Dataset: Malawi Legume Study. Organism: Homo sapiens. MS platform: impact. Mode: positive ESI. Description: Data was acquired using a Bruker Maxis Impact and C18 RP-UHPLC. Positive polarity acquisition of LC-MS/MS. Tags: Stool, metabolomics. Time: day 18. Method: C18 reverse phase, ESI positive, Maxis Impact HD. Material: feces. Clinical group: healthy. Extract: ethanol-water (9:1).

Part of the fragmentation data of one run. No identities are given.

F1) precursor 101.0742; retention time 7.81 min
83.087  0.095
98.012  0.070
101.072  1.000

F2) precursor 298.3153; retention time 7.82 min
80.945  0.051
125.099  0.037
158.163  0.043
161.094  0.043
168.980  0.045
177.117  0.053
196.872  0.051
236.168  0.037
256.265  0.147
256.940  0.043
257.255  0.039
258.282  0.043
279.240  0.049
298.314  1.000

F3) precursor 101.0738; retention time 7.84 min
83.087  0.106
101.072  1.000

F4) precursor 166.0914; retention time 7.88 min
81.044  0.033
84.044  0.055
85.041  0.041
108.046  0.037
122.056  0.040
122.087  0.037
123.095  0.031
124.089  1.000
125.086  0.100
138.065  0.030
139.110  0.040
148.088  0.063
149.089  0.027

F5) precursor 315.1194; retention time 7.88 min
77.009  0.082
80.948  0.153
95.088  0.159
105.033  0.104
110.062  0.079
123.071  0.071
149.062  1.000
150.060  0.093
210.122  0.079
253.936  0.047
256.145  0.047
270.160  0.066
271.285  0.049
313.165  0.085

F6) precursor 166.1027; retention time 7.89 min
80.948  0.020
97.100  0.023
107.060  0.016
123.087  0.017
124.088  0.733
125.072  0.084
125.091  0.075
126.079  0.027
148.090  0.112
166.101  1.000

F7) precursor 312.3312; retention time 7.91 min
88.076  0.053
95.087  0.045
107.972  0.038
149.061  0.163
184.891  0.039
187.085  0.038
212.026  0.041
231.186  0.056
270.282  0.215
271.149  0.050
271.290  0.069
271.979  0.049
310.315  0.055
312.330  1.000

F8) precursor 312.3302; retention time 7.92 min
80.057  0.015
88.072  0.013
135.078  0.024
144.935  0.013
149.062  0.104
149.089  0.014
175.958  0.014
184.891  0.016
244.852  0.015
253.123  0.014
270.284  0.028
271.291  0.014
273.137  0.013
312.331  1.000

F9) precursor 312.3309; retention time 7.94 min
88.078  0.060
105.038  0.044
149.061  0.200
174.904  0.032
178.123  0.029
210.196  0.033
225.198  0.029
237.224  0.032
270.290  0.076
271.285  0.058
271.971  0.027
310.179  0.074
310.317  0.030
312.332  1.000

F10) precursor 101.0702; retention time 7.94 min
83.087  0.049
101.073  1.000

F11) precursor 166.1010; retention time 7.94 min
80.953  0.041
107.086  0.042
108.007  0.062
108.067  0.034
115.962  0.031
123.088  0.050
124.089  0.923
125.072  0.137
125.092  0.114
126.087  0.053
141.067  0.031
148.092  0.062
150.069  0.033
166.101  1.000

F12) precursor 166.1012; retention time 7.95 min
83.062  0.021
101.063  0.020
124.089  0.645
124.124  0.035
125.074  0.071
126.078  0.021
148.090  0.086
149.078  0.019
151.084  0.026
166.100  1.000

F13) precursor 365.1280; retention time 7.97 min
82.945  0.380
151.016  0.228
158.966  1.000
163.076  0.456
169.189  0.253
184.894  0.253
189.105  0.405
226.958  0.658
261.080  0.240
267.100  0.266
307.155  0.253
319.153  0.354
320.864  0.240
348.322  0.240

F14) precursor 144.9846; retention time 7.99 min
85.039  0.062
104.047  0.240
120.978  0.036
121.967  1.000
122.970  0.031
123.923  0.042
129.031  0.025
131.964  0.026
144.985  0.228

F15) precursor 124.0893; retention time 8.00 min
80.042  0.006
83.062  0.023
95.062  0.006
97.070  0.006
111.855  0.006
116.972  0.007
122.071  0.007
124.088  1.000

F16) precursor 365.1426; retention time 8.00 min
90.977  0.042
158.964  0.044
184.896  0.070
226.962  0.027
227.968  0.073
235.966  0.046
243.107  0.083
313.241  0.039
325.034  0.029
327.146  0.032
362.014  0.027
363.178  0.061
363.211  0.059
365.139  1.000

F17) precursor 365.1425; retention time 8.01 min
107.088  0.022
123.074  0.020
151.019  0.024
151.150  0.032
163.122  0.028
168.039  0.024
192.108  0.034
219.137  0.024
226.952  0.024
241.143  0.024
304.240  0.024
352.911  0.032
363.211  0.039
365.139  1.000

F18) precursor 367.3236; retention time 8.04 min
87.095  0.041
101.060  0.031
160.142  0.033
169.042  0.031
193.116  0.033
237.115  0.070
266.150  0.038
291.191  0.030
334.787  0.031
359.270  0.029
365.142  1.000
365.187  0.033
365.238  0.038
367.325  0.350

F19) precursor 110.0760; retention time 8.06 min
81.071  0.148
87.000  0.250
93.045  0.234
97.009  0.555
98.009  0.234
106.016  0.523
110.076  1.000

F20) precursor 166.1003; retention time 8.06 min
81.042  0.025
83.064  0.040
84.038  0.030
91.873  0.037
107.064  0.020
123.079  0.019
124.089  0.708
125.073  0.118
125.090  0.105
125.849  0.019
148.086  0.114
150.070  0.026
151.092  0.022
166.099  1.000

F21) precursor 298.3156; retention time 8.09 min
77.041  0.068
85.098  0.081
87.045  0.084
131.087  0.076
163.001  0.060
184.895  0.144
191.093  0.073
198.071  0.060
223.085  0.079
252.876  0.160
257.836  0.068
279.249  0.115
283.155  0.063
298.316  1.000

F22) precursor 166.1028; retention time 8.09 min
80.949  0.035
83.059  0.041
84.045  0.064
120.071  0.027
124.089  1.000
125.084  0.145
125.117  0.040
126.074  0.035
139.094  0.037
139.984  0.024
148.087  0.110
149.071  0.024
150.104  0.031
166.101  0.899

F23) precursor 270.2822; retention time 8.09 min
81.071  0.033
95.051  0.038
116.108  0.033
121.065  0.030
148.094  0.059
201.114  0.060
227.148  0.029
230.140  0.095
231.136  0.047
266.861  0.036
268.717  0.024
270.282  1.000

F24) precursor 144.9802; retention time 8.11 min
85.041  0.048
104.054  0.105
117.982  0.061
121.969  1.000
123.966  0.059
131.965  0.130
133.962  0.043
144.983  0.228

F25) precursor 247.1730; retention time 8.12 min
80.954  0.052
107.061  0.054
124.088  1.000
125.087  0.089
149.099  0.062
159.012  0.074
160.090  0.045
168.085  0.047
173.075  0.050
189.123  0.111
190.100  0.060
206.142  0.103
207.117  0.047
247.175  0.054

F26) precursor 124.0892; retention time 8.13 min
83.062  0.029
107.062  0.007
116.970  0.005
124.089  1.000

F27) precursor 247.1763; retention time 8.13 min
116.958  0.043
124.089  1.000
125.093  0.043
163.074  0.038
189.116  0.119
194.993  0.043
206.143  0.040
212.868  0.035
245.142  0.052
247.173  0.145

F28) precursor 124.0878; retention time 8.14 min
82.069  0.013
83.062  0.016
84.050  0.006
118.863  0.005
124.089  1.000

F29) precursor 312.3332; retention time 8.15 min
77.032  0.059
149.060  0.199
167.139  0.056
184.893  0.110
185.895  0.059
189.121  0.061
205.959  0.092
237.223  0.061
260.070  0.071
264.080  0.056
265.986  0.056
270.286  0.385
310.276  0.069
312.330  1.000

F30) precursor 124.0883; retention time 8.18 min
83.062  0.019
84.055  0.007
107.062  0.006
116.969  0.005
124.089  1.000

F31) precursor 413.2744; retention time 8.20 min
93.102  0.104
111.082  0.101
169.088  0.104
221.126  0.091
253.107  0.088
257.117  0.107
258.142  0.091
269.871  0.101
345.058  0.104
390.218  0.091
411.253  0.098
411.334  0.140
411.376  0.107
413.276  1.000

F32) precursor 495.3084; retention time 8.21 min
80.950  0.084
104.111  0.072
125.004  0.058
184.073  0.130
184.896  0.095
223.100  0.058
234.180  0.093
252.881  0.079
265.147  0.063
390.062  0.086
479.547  0.058
493.205  0.058
493.554  0.067
495.310  1.000

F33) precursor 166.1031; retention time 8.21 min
84.045  0.106
84.065  0.023
107.059  0.030
120.087  0.027
124.090  0.618
125.071  0.101
126.068  0.020
148.088  0.046
166.099  1.000

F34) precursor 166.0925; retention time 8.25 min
81.041  0.029
84.046  0.037
85.028  0.034
109.064  0.035
124.044  0.027
124.089  1.000
125.087  0.085
126.074  0.031
126.101  0.027
133.961  0.032
148.091  0.044
149.092  0.027

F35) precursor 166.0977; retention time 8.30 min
83.061  0.022
84.046  0.065
107.060  0.044
124.068  0.024
124.089  0.939
125.076  0.060
127.092  0.025
129.867  0.022
148.092  0.037
149.068  0.054
166.101  1.000

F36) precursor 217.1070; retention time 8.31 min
80.045  0.091
80.929  0.045
80.950  0.059
82.944  0.069
90.973  0.173
148.011  0.085
149.003  0.048
175.099  0.059
187.108  0.075
217.107  1.000

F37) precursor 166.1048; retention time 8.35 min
81.062  0.023
84.046  0.020
95.063  0.037
105.035  0.031
107.063  0.022
116.972  0.031
124.089  0.804
125.076  0.019
125.094  0.133
126.084  0.020
137.074  0.035
148.091  0.161
166.101  1.000

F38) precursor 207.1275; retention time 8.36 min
80.935  0.071
83.064  0.059
124.074  0.065
148.089  0.155
163.122  0.056
165.085  0.082
165.118  0.271
166.061  0.056
166.103  0.107
172.045  0.088
188.096  0.071
189.091  0.079
191.109  0.056
207.128  1.000

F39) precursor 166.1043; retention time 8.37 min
82.951  0.030
83.061  0.025
84.046  0.073
107.060  0.022
124.089  1.000
125.076  0.103
125.111  0.021
126.078  0.026
137.095  0.031
138.107  0.023
148.090  0.088
152.000  0.029

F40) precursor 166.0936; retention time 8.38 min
83.046  0.039
83.063  0.044
84.042  0.041
107.066  0.036
122.884  0.048
124.088  1.000
125.071  0.128
125.085  0.174
148.089  0.069
150.066  0.032
155.994  0.030

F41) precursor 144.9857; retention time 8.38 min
85.040  0.080
104.049  0.114
121.968  1.000
122.020  0.028
123.966  0.021
131.963  0.042
144.985  0.302

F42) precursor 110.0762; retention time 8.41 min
87.007  0.069
88.005  0.121
97.011  0.370
106.015  0.301
110.073  1.000

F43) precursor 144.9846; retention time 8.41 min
86.098  0.024
102.953  0.040
104.046  0.049
121.946  0.025
121.968  1.000
122.973  0.052
131.963  0.161
144.986  0.299

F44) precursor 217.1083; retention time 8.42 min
90.979  0.046
134.076  0.055
148.934  0.039
160.079  0.037
176.084  0.067
217.110  1.000

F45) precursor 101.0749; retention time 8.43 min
83.087  0.101
101.073  1.000

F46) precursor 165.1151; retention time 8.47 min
83.056  0.042
84.044  0.071
102.083  0.064
105.049  0.042
107.062  0.100
119.979  0.040
123.095  0.064
124.057  0.048
124.089  1.000
125.058  0.066
125.071  0.057
125.093  0.066
147.066  0.045
165.115  0.490

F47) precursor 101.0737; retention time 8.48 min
83.085  0.038
85.045  0.036
101.072  1.000

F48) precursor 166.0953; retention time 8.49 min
84.041  0.044
95.062  0.040
107.060  0.044
110.071  0.038
124.088  1.000
125.075  0.119
125.090  0.115
126.077  0.033
126.096  0.026
148.082  0.026
149.056  0.030
150.068  0.033

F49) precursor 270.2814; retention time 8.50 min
124.085  0.943
131.061  0.828
135.001  0.686
143.001  0.686
184.883  0.629
214.120  0.629
216.870  0.486
242.135  1.000
254.252  0.714

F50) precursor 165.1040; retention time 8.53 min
83.055  0.042
107.061  0.121
121.078  0.035
124.086  1.000
125.056  0.027
125.082  0.105
141.068  0.029
148.088  0.174
149.067  0.066
163.124  0.030

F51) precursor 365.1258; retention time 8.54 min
90.978  1.000
112.080  0.368
121.059  0.329
141.050  0.368
173.094  0.421
185.886  0.316
227.902  0.447
252.870  0.355
270.878  0.329
295.117  0.421
303.188  0.553
309.307  0.355
350.957  0.368
363.161  0.447

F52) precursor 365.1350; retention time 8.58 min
90.976  0.089
158.963  0.029
181.081  0.036
184.887  0.137
226.952  0.070
236.076  0.034
240.099  0.029
243.100  0.044
252.870  0.064
272.916  0.029
276.175  0.044
292.119  0.032
320.866  0.037
365.138  1.000

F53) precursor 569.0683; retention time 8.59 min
89.058  0.527
117.089  0.541
184.889  0.757
212.924  0.432
226.951  1.000
247.840  0.487
256.814  0.446
295.901  0.514
310.313  0.824
311.312  0.986
322.704  0.487
325.217  0.567
448.166  0.473
561.533  0.541

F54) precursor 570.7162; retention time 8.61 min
117.090  0.113
157.105  0.086
175.134  0.165
186.123  0.107
195.972  0.093
215.144  0.193
233.166  0.101
273.190  0.128
273.695  0.123
302.215  0.111
337.102  0.105
567.366  0.127
568.558  0.117
570.718  1.000

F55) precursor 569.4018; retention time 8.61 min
117.091  0.479
151.149  0.236
186.124  1.000
215.145  0.417
216.152  0.222
233.172  0.271
247.827  0.424
253.113  0.264
267.183  0.333
328.337  0.222
347.791  0.257
371.252  0.215
536.424  0.222
564.388  0.243

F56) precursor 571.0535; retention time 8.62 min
87.047  0.046
117.089  0.125
148.014  0.052
157.101  0.059
186.128  0.057
215.144  0.077
247.835  0.048
248.157  0.055
284.813  0.048
338.107  0.051
414.783  0.047
426.272  0.048
545.393  0.047
571.052  1.000

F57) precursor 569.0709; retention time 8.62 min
81.031  0.802
117.091  0.917
148.010  0.365
186.130  1.000
215.148  0.521
226.950  0.365
231.948  0.458
244.157  0.490
247.830  0.354
282.269  0.615
295.907  0.354
313.277  0.417
379.172  0.427
566.325  0.427

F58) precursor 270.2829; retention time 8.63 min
124.076  0.091
132.069  0.097
148.086  0.060
158.160  0.051
182.897  0.077
189.111  0.142
189.998  0.105
214.113  0.074
218.128  0.054
227.123  0.051
230.141  0.207
240.147  0.054
270.279  1.000

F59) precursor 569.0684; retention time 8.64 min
81.031  0.468
99.078  0.458
117.093  1.000
175.131  0.809
186.122  0.542
226.952  0.415
273.186  0.404
282.277  0.394
310.249  0.458
311.351  0.383
330.158  0.404
362.926  0.532
515.852  0.489
567.085  0.404

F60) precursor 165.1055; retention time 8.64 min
84.045  0.095
97.069  0.097
107.062  0.095
122.068  0.061
124.048  0.061
124.086  1.000
125.084  0.168
126.075  0.040
138.103  0.034
147.090  0.040
148.066  0.083
148.089  0.190
149.090  0.043
165.109  0.273

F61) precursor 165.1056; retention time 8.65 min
106.031  0.042
107.061  0.192
120.050  0.044
124.088  1.000
125.070  0.114
125.088  0.065
126.068  0.033
136.094  0.065
139.050  0.033
148.087  0.203
149.084  0.040

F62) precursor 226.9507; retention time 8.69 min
80.945  0.064
90.976  1.000
111.080  0.095
127.973  0.078
158.966  0.176
163.111  0.102
167.115  0.081
169.032  0.068
181.970  0.085
189.100  0.142
203.977  0.068
208.135  0.075

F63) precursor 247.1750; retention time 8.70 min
83.060  0.023
99.089  0.033
124.086  1.000
124.158  0.041
125.094  0.089
148.086  0.073
159.078  0.021
164.118  0.023
165.119  0.103
187.100  0.035
189.146  0.025
206.127  0.040
219.115  0.023
230.144  0.026

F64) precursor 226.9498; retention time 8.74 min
90.976  1.000
143.063  0.083
158.963  0.314
161.973  0.056
171.093  0.067
173.103  0.064
179.981  0.058
184.983  0.044
200.966  0.050

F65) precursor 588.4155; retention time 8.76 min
117.079  0.553
157.121  0.421
170.034  0.408
186.121  1.000
235.142  0.408
244.169  0.408
253.212  0.434
267.178  0.684
347.793  0.421
351.228  0.447
401.259  0.553
545.366  0.566
583.744  0.408
586.473  0.618

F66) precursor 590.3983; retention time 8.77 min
81.032  0.056
117.090  0.168
186.125  0.100
215.143  0.142
244.164  0.049
247.831  0.056
273.191  0.047
576.569  0.046
587.474  0.065
587.548  1.000
588.268  0.046
588.381  0.072
588.553  0.404
590.400  0.879

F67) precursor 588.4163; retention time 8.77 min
99.079  0.406
117.093  1.000
175.131  0.684
186.128  0.805
215.146  0.722
233.184  0.466
247.826  0.286
284.821  0.384
310.305  0.278
371.169  0.286
429.291  0.316
445.955  0.286
489.072  0.286
585.904  0.301

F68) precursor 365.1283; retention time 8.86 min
80.948  0.236
90.976  0.969
121.064  0.149
158.932  0.149
158.961  0.657
182.896  0.154
226.950  1.000
227.956  0.179
228.954  0.144
240.268  0.164
243.096  0.179
243.855  0.154
252.876  0.210
292.127  0.149

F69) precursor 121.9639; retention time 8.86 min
116.973  0.074
121.966  1.000

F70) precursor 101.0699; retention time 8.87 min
83.086  0.146
85.027  0.027
98.008  0.035
101.071  1.000

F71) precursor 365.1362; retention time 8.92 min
90.977  0.111
171.822  0.030
185.132  0.026
205.200  0.038
216.921  0.029
226.952  0.119
252.997  0.028
267.162  0.026
282.325  0.038
299.105  0.035
307.120  0.031
363.173  0.045
363.220  0.031
365.137  1.000

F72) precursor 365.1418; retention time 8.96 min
80.949  0.035
90.977  0.123
113.056  0.033
123.053  0.029
139.021  0.031
158.962  0.103
184.889  0.070
226.954  0.083
251.956  0.027
268.164  0.026
321.111  0.030
337.332  0.026
363.181  0.027
365.137  1.000

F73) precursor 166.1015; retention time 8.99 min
81.040  0.017
83.035  0.019
83.060  0.026
84.060  0.031
85.040  0.020
107.063  0.044
108.064  0.017
124.059  0.023
124.086  0.686
125.081  0.072
148.085  0.066
149.076  0.034
150.069  0.034
166.098  1.000

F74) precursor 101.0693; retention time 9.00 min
100.071  0.018
100.111  0.151
101.071  1.000
101.107  0.029

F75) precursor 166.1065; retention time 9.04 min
80.052  0.042
80.949  0.035
81.044  0.050
84.043  0.083
107.059  0.043
111.088  0.022
123.897  0.028
124.086  1.000
124.920  0.028
125.071  0.097
148.090  0.101
150.071  0.026

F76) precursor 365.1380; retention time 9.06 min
77.993  0.019
90.977  0.110
107.944  0.021
158.965  0.073
184.887  0.033
209.078  0.020
209.107  0.020
226.952  0.090
228.961  0.027
243.103  0.050
265.124  0.021
358.759  0.023
363.165  0.023
365.137  1.000

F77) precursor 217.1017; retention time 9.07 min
80.949  0.253
90.976  0.111
130.066  0.061
149.105  0.059
158.963  0.046
169.950  0.074
188.111  0.050
217.104  1.000

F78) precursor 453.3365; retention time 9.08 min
128.954  0.073
145.085  0.076
172.120  0.076
182.899  0.087
187.034  0.369
188.039  0.195
206.052  0.078
237.218  0.084
251.126  0.078
275.117  0.076
284.821  0.076
337.115  0.090
451.200  0.099
453.331  1.000

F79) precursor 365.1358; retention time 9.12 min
90.979  0.089
158.964  0.081
161.016  0.022
167.066  0.022
181.059  0.025
219.209  0.027
226.944  0.102
227.957  0.031
249.052  0.025
252.873  0.026
301.140  0.025
306.132  0.023
363.112  0.030
365.135  1.000

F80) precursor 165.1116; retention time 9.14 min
81.042  0.071
83.055  0.054
84.046  0.057
107.059  0.387
122.083  0.052
123.092  0.045
124.050  0.047
124.088  1.000
125.070  0.071
125.088  0.146
147.088  0.040
148.084  0.151
149.085  0.113
165.114  0.937

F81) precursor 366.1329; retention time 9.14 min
105.004  0.231
170.031  0.222
179.101  0.214
184.885  0.727
204.069  0.231
232.952  0.214
235.005  0.368
243.095  0.291
252.838  0.197
253.931  0.462
300.243  0.214
305.171  0.205
364.182  0.214
366.138  1.000

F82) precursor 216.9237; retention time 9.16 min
80.948  1.000
109.040  0.202
134.072  0.222
158.964  0.242
165.977  0.182
171.090  0.162
177.111  0.182
191.119  0.293

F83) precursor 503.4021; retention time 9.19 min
90.977  0.463
120.978  0.222
140.956  0.231
184.888  1.000
268.904  0.222
321.086  0.250
368.993  0.315
388.182  0.231
388.839  0.370
457.272  0.407
500.402  0.296
501.328  0.315
501.377  0.806
503.407  0.852

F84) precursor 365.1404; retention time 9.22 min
86.993  0.022
90.977  0.171
123.036  0.023
144.084  0.033
157.025  0.027
158.965  0.070
159.966  0.024
169.045  0.027
192.999  0.024
252.873  0.031
306.889  0.025
307.238  0.031
363.220  0.029
365.136  1.000

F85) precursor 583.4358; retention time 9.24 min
87.045  0.125
184.889  0.189
195.970  0.143
248.163  0.111
285.244  0.125
317.883  0.108
319.025  0.105
399.939  0.152
419.825  0.102
468.944  0.102
494.894  0.283
536.915  0.105
581.268  0.239
583.434  1.000

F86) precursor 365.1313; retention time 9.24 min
90.977  0.182
158.965  0.074
168.037  0.031
172.046  0.023
184.896  0.023
193.093  0.034
226.951  0.152
227.956  0.032
235.125  0.027
238.944  0.024
243.101  0.035
252.867  0.033
337.218  0.035
365.136  1.000

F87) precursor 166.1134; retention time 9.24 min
84.044  0.072
107.059  0.053
109.040  0.025
124.087  1.000
125.076  0.062
125.105  0.026
126.073  0.034
147.089  0.029
148.085  0.099
149.084  0.022
150.094  0.032
151.014  0.055

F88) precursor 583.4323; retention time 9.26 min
197.115  0.089
200.129  0.089
224.112  0.134
285.820  0.128
299.159  0.119
331.940  0.178
389.899  0.098
399.901  0.166
399.928  0.193
540.903  0.101
549.501  0.107
580.403  0.154
581.313  0.113
583.434  1.000

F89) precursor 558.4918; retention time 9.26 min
81.031  0.209
87.041  0.270
90.977  0.521
124.022  0.184
158.963  0.436
216.926  0.282
226.953  0.331
228.924  0.190
295.895  0.203
346.974  0.196
457.282  0.276
489.241  0.196
515.312  0.196
558.485  1.000

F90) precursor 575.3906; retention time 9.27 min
90.978  0.189
157.125  0.079
200.952  0.134
223.091  0.074
229.147  0.081
233.025  0.065
337.100  0.066
353.171  0.073
507.400  1.000
508.418  0.357
509.404  0.108
573.320  0.103
573.352  0.084
573.519  0.066

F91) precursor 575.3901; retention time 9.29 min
90.977  0.166
210.904  0.023
235.164  0.020
257.203  0.031
337.102  0.057
355.173  0.025
507.404  1.000
508.404  0.446
509.420  0.092
573.323  0.039
573.366  0.081
573.430  0.034
573.482  0.026
573.605  0.020
